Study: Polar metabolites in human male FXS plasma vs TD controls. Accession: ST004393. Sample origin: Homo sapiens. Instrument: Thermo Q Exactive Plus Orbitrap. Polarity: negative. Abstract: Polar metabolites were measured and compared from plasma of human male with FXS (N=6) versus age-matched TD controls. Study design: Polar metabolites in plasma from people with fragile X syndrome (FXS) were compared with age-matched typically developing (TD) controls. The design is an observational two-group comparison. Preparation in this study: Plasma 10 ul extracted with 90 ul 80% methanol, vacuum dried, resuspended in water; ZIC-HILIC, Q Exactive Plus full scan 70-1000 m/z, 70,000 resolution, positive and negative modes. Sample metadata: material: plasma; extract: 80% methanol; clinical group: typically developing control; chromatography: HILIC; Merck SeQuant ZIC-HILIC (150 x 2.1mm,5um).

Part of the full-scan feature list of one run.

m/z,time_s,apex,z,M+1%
132.056,672,1.9e6,-,-
109.040,672,1.8e6,-,-
76.969,674,5.9e6,-,-
128.034,674,1.3e6,-,-
94.979,680,2.4e7,-,-
154.946,680,6.2e6,-,-
109.040,681,1.3e6,-,-
132.056,683,1.6e6,-,-
131.082,684,1.7e6,-,-
131.034,684,9.2e5,-,-
131.082,688,1.9e6,1,6
94.979,690,2.4e7,1,0
128.034,691,1.3e6,-,-
172.957,693,1.7e7,-,-
173.957,693,1.7e6,-,-
118.040,698,9.6e5,-,-
94.979,703,2.5e7,-,-
76.969,704,6.0e6,-,-
107.035,704,4.8e6,-,-
145.051,704,1.9e6,1,7
131.034,704,1.3e6,1,5
91.029,704,1.1e6,-,-
94.979,711,2.2e7,-,-
94.979,719,2.3e7,-,-
76.969,727,5.8e6,-,-
94.979,736,2.3e7,-,-
172.957,745,1.9e7,-,-
173.957,745,2.0e6,-,-
76.969,748,5.8e6,-,-
319.064,751,1.3e6,-,-
94.979,753,2.6e7,-,-
145.097,753,8.3e6,1,7
76.969,753,6.2e6,-,-
95.979,753,1.4e6,-,-
154.946,755,7.2e6,-,-
76.969,759,6.0e6,-,-
94.979,761,2.4e7,-,-
128.034,766,1.2e6,-,-
76.969,769,5.8e6,-,-
94.979,774,2.3e7,1,0
172.957,779,1.8e7,-,-
173.957,779,1.9e6,-,-
173.104,782,4.6e6,1,7
131.082,782,1.3e6,1,6
76.969,787,5.5e6,-,-
94.979,788,2.3e7,1,0
94.979,792,2.3e7,-,-
76.969,794,5.6e6,-,-
94.979,807,2.2e7,-,-
112.936,811,5.0e6,-,-
94.979,820,2.2e7,-,-
106.040,826,6.3e6,-,-
76.969,826,5.5e6,-,-
172.957,833,1.4e7,-,-
254.982,836,2.3e6,-,-
94.979,837,2.2e7,-,-
172.957,839,1.5e7,-,-
76.969,840,5.7e6,-,-
94.979,846,2.2e7,-,-
76.969,852,5.4e6,-,-
94.979,853,2.2e7,-,-
172.957,856,1.5e7,-,-
76.969,862,5.5e6,-,-
94.979,863,2.2e7,-,-
76.969,866,5.3e6,-,-
94.979,871,2.2e7,-,-
134.046,872,6.3e6,-,-
94.979,875,2.2e7,-,-
76.969,876,5.4e6,-,-
94.979,889,2.3e7,-,-
76.969,891,5.0e6,-,-
134.046,898,5.9e6,-,-
94.979,902,2.2e7,-,-
76.969,902,5.3e6,-,-
131.034,907,9.8e5,1,9
94.979,910,2.2e7,-,-
172.957,910,1.3e7,-,-
134.046,910,6.4e6,-,-
193.071,914,2.1e6,-,-
94.979,916,2.2e7,-,-
181.071,916,1.2e6,-,-
94.979,924,2.1e7,-,-
76.969,924,4.9e6,-,-
172.957,930,1.2e7,-,-
94.979,947,2.1e7,-,-
94.992,956,1.2e6,-,-
484.881,959,1.1e6,-,-
94.979,962,2.1e7,-,-
94.979,971,2.1e7,-,-
